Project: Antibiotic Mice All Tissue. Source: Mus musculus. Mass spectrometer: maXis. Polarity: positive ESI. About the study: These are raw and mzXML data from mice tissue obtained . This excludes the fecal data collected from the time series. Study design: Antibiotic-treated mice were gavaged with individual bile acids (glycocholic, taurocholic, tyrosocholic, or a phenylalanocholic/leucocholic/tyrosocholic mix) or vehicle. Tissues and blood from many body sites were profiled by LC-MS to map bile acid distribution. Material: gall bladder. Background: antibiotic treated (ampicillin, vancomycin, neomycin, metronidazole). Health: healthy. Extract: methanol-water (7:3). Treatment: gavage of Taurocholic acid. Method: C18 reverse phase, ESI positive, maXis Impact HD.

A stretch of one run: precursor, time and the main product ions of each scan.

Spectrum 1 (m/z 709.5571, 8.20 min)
m/z;intensidade
353.2652;1.000
354.2691;0.201
355.2710;0.028
379.2804;0.717
380.2835;0.168
381.2869;0.028

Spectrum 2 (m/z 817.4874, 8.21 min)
m/z;intensidade
184.0701;0.125
265.2494;0.080
339.2919;0.607
340.2920;0.195
379.2812;1.000
380.2831;0.304
381.2873;0.061
389.1734;0.076
415.1879;0.169
445.2024;0.087

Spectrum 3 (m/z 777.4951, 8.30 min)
m/z;intensidade
257.0433;0.271
329.0702;0.194
363.1642;0.340
397.1621;0.234
399.1825;1.000
400.1895;0.199
423.1784;0.233
424.2186;0.190
441.1869;0.264
704.4650;0.411

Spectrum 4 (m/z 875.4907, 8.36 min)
m/z;intensidade
160.9090;0.041
162.9072;0.210
164.9029;0.039
379.2279;0.043
379.2798;1.000
380.2882;0.261
475.0549;0.039
520.3344;0.105
521.3620;0.040
522.2564;0.073

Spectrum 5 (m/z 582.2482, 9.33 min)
m/z;intensidade
227.1156;0.078
271.1462;0.093
285.1248;0.077
286.1324;0.093
297.1234;0.385
298.1187;0.099
299.0830;0.061
299.1381;1.000
300.1416;0.183
523.2278;0.059

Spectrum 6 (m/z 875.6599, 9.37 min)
m/z;intensidade
184.0761;0.060
221.9099;0.055
296.3011;0.047
367.3232;0.045
449.2685;0.069
449.3255;1.000
450.2942;0.106
450.3299;0.265
451.3199;0.107
579.4605;0.049

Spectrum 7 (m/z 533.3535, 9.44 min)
m/z;intensidade
147.1181;0.056
249.0649;0.132
305.1274;0.275
361.1204;0.050
361.1921;1.000
362.1989;0.259
417.2570;0.363
419.2630;0.072
473.3185;0.157
495.3003;0.091

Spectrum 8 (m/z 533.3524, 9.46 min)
m/z;intensidade
249.0710;0.095
250.0515;0.078
305.1269;0.305
306.1258;0.099
361.1903;1.000
362.2015;0.126
363.1947;0.104
417.2616;0.186
418.2524;0.093
473.3116;0.181

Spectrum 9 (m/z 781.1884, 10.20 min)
m/z;intensidade
223.0647;0.306
262.2549;0.228
299.0610;0.180
300.0595;0.185
355.0725;0.241
356.0729;0.299
357.0655;0.284
359.0312;0.121
373.1057;0.128
781.1870;1.000

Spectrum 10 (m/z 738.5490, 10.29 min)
m/z;intensidade
163.1498;0.046
164.0081;0.060
213.1675;0.052
596.4962;0.044
597.4958;0.060
738.5546;1.000

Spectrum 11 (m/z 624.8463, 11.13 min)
m/z;intensidade
90.9770;0.110
158.9646;0.300
216.9232;0.368
218.9227;0.098
226.9516;0.601
477.9865;0.112
540.0065;0.112
558.4829;0.242
622.0331;1.000
623.0367;0.201

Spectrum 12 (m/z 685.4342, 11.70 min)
m/z;intensidade
685.4335;1.000

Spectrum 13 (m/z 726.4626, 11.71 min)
m/z;intensidade
685.4360;1.000
686.4368;0.466
687.4419;0.105

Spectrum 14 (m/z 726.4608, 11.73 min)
m/z;intensidade
685.4329;1.000
686.4363;0.454
687.4403;0.114

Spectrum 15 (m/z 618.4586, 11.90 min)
m/z;intensidade
80.9491;0.064
82.9452;0.093
216.9210;0.193
226.9505;0.143
539.9971;0.061
560.5012;1.000
561.5071;0.454
562.5055;0.064
615.5797;0.424
616.5749;0.265

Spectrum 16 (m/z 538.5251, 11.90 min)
m/z;intensidade
123.1195;0.055
128.9536;0.067
135.1150;0.084
179.1803;0.058
217.0781;0.053
252.2681;0.126
264.2675;1.000
265.2082;0.054
265.2681;0.170
282.2877;0.298

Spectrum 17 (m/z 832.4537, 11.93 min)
m/z;intensidade
90.9772;0.088
158.9649;0.303
165.1123;0.035
184.0634;0.049
216.9302;0.041
226.9515;1.000
227.9518;0.050
294.9374;0.115
560.5041;0.093
561.5262;0.049

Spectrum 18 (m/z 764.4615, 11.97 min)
m/z;intensidade
90.9768;0.144
158.9632;1.000
226.9514;0.369
560.4969;0.291
561.4946;0.085
562.5136;0.051
583.4743;0.042

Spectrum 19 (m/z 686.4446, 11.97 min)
m/z;intensidade
560.5031;1.000
561.4979;0.204
562.5121;0.104
686.4366;0.054

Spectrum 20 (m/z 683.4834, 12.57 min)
m/z;intensidade
313.2663;0.048
615.3809;0.045
615.4959;1.000
616.4912;0.464
617.4946;0.105

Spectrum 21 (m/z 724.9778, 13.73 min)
m/z;intensidade
582.0356;0.073
622.0212;0.069
683.9508;0.423
685.9477;0.114
701.9598;1.000
702.9755;0.159
703.9587;0.359
711.9604;0.268
713.9479;0.119
724.9755;0.077

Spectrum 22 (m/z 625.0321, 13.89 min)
m/z;intensidade
351.9545;0.021
393.9668;0.048
455.9913;0.024
475.9916;0.042
477.9966;0.044
540.0043;0.113
541.0107;0.047
558.0172;0.021
622.0277;1.000
623.0297;0.258
